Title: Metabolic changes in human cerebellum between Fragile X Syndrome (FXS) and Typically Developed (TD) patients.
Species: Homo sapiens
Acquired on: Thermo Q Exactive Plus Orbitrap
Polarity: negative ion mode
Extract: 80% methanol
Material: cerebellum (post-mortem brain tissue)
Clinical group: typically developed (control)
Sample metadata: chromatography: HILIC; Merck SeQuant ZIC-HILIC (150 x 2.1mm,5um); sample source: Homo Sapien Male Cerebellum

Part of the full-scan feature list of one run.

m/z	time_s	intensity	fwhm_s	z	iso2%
80.964	5	3.4e5	10	-	-
129.091	8	4.7e5	13	-	-
132.056	8	2.8e5	6	-	-
117.927	10	3.3e5	16	-	-
129.091	18	4.5e5	10	-	-
129.091	21	3.7e5	6	-	-
115.075	23	3.7e5	25	-	-
106.040	26	1.7e6	12	1	-
107.035	26	5.7e5	12	-	-
132.056	26	3.7e5	10	-	-
145.051	26	3.4e5	12	-	-
89.023	26	2.5e5	9	-	-
83.024	29	4.7e5	10	-	-
129.091	30	4.5e5	12	-	-
80.964	33	2.7e5	9	-	-
129.091	39	4.5e5	9	-	-
106.040	40	1.5e6	7	1	-
145.051	40	2.6e5	7	-	-
83.024	43	2.8e5	7	-	-
129.091	49	4.3e5	15	-	-
106.040	51	1.5e6	6	1	-
83.024	51	5.0e5	4	-	-
107.035	51	4.8e5	4	-	-
109.039	51	4.0e5	6	-	-
132.056	51	2.5e5	4	-	-
80.964	54	2.5e5	6	-	-
134.894	55	2.2e5	59	-	-
132.056	57	3.2e5	10	-	-
145.051	57	2.8e5	10	-	-
129.091	61	4.4e5	7	-	-
89.023	62	2.4e5	22	-	-
80.964	65	2.6e5	6	-	-
106.040	70	1.2e6	19	-	-
107.035	70	2.9e5	7	-	-
129.091	73	4.9e5	6	-	-
94.979	73	3.4e5	98	-	-
115.075	74	3.8e5	9	-	-
80.964	77	2.6e5	10	-	-
115.075	84	3.6e5	9	-	-
143.107	84	2.8e5	57	-	-
80.964	84	2.8e5	20	-	-
89.023	84	2.5e5	9	-	-
163.112	89	3.2e5	13	-	-
89.023	92	2.5e5	6	-	-
134.894	95	2.3e5	13	-	-
115.075	96	3.7e5	9	-	-
163.112	98	3.2e5	9	-	-
83.024	98	2.8e5	15	-	-
106.040	99	1.3e6	9	1	-
107.035	99	4.0e5	6	-	-
132.056	99	2.4e5	16	1	-
145.051	99	2.2e5	7	-	-
129.091	103	5.0e5	9	-	-
134.894	106	3.7e5	4	-	-
129.091	111	4.8e5	6	-	-
89.023	111	2.5e5	9	-	-
885.551	112	3.5e5	12	1	19
834.531	112	2.8e5	10	-	-
265.148	114	9.4e5	9	1	4
788.546	114	5.6e5	12	1	14
835.535	114	2.4e5	12	1	18
298.156	115	3.0e5	11	-	-
239.059	115	2.6e5	15	-	-
134.894	117	4.7e5	13	-	-
248.080	118	2.3e5	7	2	-
227.201	119	2.1e7	8	1	1
374.245	119	1.0e6	9	1	3
115.075	119	3.7e5	19	-	-
219.175	121	1.1e6	16	-	-
236.096	121	6.0e5	7	1	5
91.021	121	2.2e5	26	-	-
117.927	124	3.2e5	130	-	-
133.991	124	2.6e5	44	-	-
106.040	125	1.1e6	15	-	-
524.300	126	3.2e5	10	1	6
599.321	127	2.3e5	10	1	7
480.310	129	2.3e5	10	1	5
165.040	130	3.3e5	10	1	-
146.965	130	3.1e5	26	-	-
80.964	131	2.7e5	6	-	-
143.107	134	4.4e5	10	1	-
134.894	136	4.0e5	12	-	-
187.006	137	9.7e5	9	1	6
242.176	139	2.7e5	7	1	-
129.091	140	5.5e5	26	-	-
89.023	140	2.9e5	7	-	-
734.914	141	3.3e5	13	2	-
80.964	141	2.6e5	10	-	-
134.894	143	4.3e5	15	-	-
285.126	146	2.2e5	6	1	-
115.075	147	5.5e5	38	1	-
917.481	149	3.5e6	7	2	-
931.496	149	1.5e6	9	2	-
202.108	149	1.1e6	6	-	-
236.093	149	7.6e5	4	1	-
213.963	149	6.7e5	9	1	11
926.486	149	2.5e5	7	2	-
708.350	150	5.7e5	10	3	-
717.693	150	3.3e5	9	3	-
133.991	150	2.9e5	10	-	-
